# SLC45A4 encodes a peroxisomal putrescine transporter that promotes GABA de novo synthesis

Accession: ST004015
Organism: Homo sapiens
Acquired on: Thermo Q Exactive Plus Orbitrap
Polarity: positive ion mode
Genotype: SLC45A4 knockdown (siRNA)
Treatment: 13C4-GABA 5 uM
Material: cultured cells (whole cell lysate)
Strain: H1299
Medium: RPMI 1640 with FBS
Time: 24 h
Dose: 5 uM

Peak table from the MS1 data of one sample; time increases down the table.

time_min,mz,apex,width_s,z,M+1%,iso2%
8.86,691.067,3.9e4,5,-,-,-
8.87,252.939,1.3e5,6,-,-,-
8.87,323.102,1.3e5,11,-,-,-
8.87,407.062,6.0e4,8,-,-,-
8.87,277.952,4.9e4,5,-,-,-
8.87,179.048,4.7e4,10,-,-,-
8.87,151.011,3.9e4,6,-,-,-
8.87,306.075,1.8e5,11,-,-,-
8.87,164.007,1.7e5,10,-,-,-
8.87,387.064,1.5e5,8,-,-,-
8.87,407.207,7.6e4,9,-,-,-
8.87,191.018,6.4e4,7,-,-,-
8.87,615.174,6.1e4,6,-,-,-
8.87,257.099,4.2e4,12,-,-,-
8.87,629.005,3.7e4,6,-,-,-
8.88,157.170,9.1e4,22,-,-,-
8.88,179.035,4.8e4,9,-,-,-
8.88,384.207,3.8e4,16,-,-,-
8.89,386.278,1.2e5,16,-,-,-
8.89,601.994,4.8e4,13,-,-,-
8.89,340.081,4.6e4,14,-,-,-
8.89,409.046,8.6e4,12,-,-,-
8.89,526.009,7.9e4,10,-,-,-
8.89,504.026,5.3e4,11,-,-,-
8.89,352.055,5.1e4,11,-,-,-
8.89,101.079,3.9e4,88,-,-,-
8.89,654.123,3.4e4,4,-,-,-
8.90,383.203,1.5e5,19,-,-,-
8.90,444.005,1.0e5,10,-,-,-
8.90,485.032,8.9e4,11,-,-,-
8.90,365.010,5.2e4,4,-,-,-
8.90,140.999,4.8e4,63,-,-,-
8.90,265.177,4.7e4,71,-,-,-
8.91,347.041,5.5e4,10,-,-,-
8.91,177.033,5.4e4,11,-,-,-
8.91,428.040,4.3e4,10,-,-,-
8.91,339.097,4.7e4,10,-,-,-
8.91,450.022,4.6e4,12,-,-,-
8.92,385.272,4.6e4,17,-,-,-
8.92,180.109,3.7e4,19,-,-,-
8.93,136.078,1.0e5,9,-,-,-
8.93,390.081,5.0e4,9,-,-,-
8.94,368.019,7.6e4,13,-,-,-
8.94,286.248,4.0e4,32,-,-,-
8.96,149.060,9.5e4,8,-,-,-
8.97,134.118,1.8e5,205,-,-,-
8.97,373.175,4.8e4,101,-,-,-
8.98,273.039,4.8e4,19,-,-,-
8.99,213.018,6.7e4,17,-,-,-
9.00,88.040,5.4e4,17,-,-,-
9.01,135.048,3.4e4,17,-,-,-
9.02,242.046,4.3e4,63,-,-,-
9.02,273.167,4.3e4,38,-,-,-
9.02,342.238,3.6e4,31,-,-,-
9.03,253.994,6.1e4,19,-,-,-
9.06,175.001,5.1e4,63,-,-,-
9.06,254.044,6.3e4,20,-,-,-
9.08,240.065,4.8e4,55,-,-,-
9.09,232.012,7.2e4,19,-,-,-
9.09,162.005,3.9e4,38,-,-,-
9.10,206.027,9.3e4,119,-,-,-
9.11,195.044,5.5e4,66,-,-,-
9.12,133.134,8.1e4,184,-,-,-
9.13,247.166,1.4e5,170,-,-,-
9.13,111.039,5.6e4,82,-,-,-
9.13,243.053,4.8e4,45,-,-,-
9.14,225.997,4.1e4,112,-,-,-
9.14,317.980,4.5e4,25,-,-,-
9.15,301.949,1.2e5,32,-,-,-
9.15,298.986,1.0e5,32,-,-,-
9.15,257.959,6.2e4,31,-,-,-
9.15,172.943,3.4e4,24,-,-,-
9.16,243.045,4.4e4,56,-,-,-
9.17,237.978,3.6e4,46,-,-,-
9.17,298.994,8.5e4,35,-,-,-
9.17,398.988,5.0e4,27,-,-,-
9.18,322.005,4.1e4,34,-,-,-
9.18,358.012,1.2e5,57,-,-,-
9.18,457.959,1.1e5,28,-,-,-
9.18,316.985,3.7e4,29,-,-,-
9.19,455.980,2.0e5,27,-,-,-
9.19,204.016,1.7e5,63,-,-,-
9.19,159.016,8.0e4,68,-,-,-
9.19,301.983,4.2e4,32,-,-,-
9.20,359.991,8.5e4,30,-,-,-
9.20,339.970,6.6e4,32,-,-,-
9.20,256.964,1.5e5,64,-,-,-
9.21,240.999,5.7e4,36,-,-,-
9.21,176.023,5.3e4,30,-,-,-
9.21,413.969,5.3e4,28,-,-,-
9.21,261.047,4.4e4,49,-,-,-
9.21,237.028,4.1e4,30,-,-,-
9.21,273.991,3.5e4,12,-,-,-
9.22,496.956,2.8e5,31,-,-,-
9.22,177.007,1.5e5,61,-,-,-
9.22,219.017,1.2e5,54,-,-,-
9.22,116.986,9.1e4,64,-,-,-
9.22,414.953,8.4e4,24,-,-,-
9.22,141.998,6.8e4,67,-,-,-
9.23,342.000,4.7e4,30,-,-,-
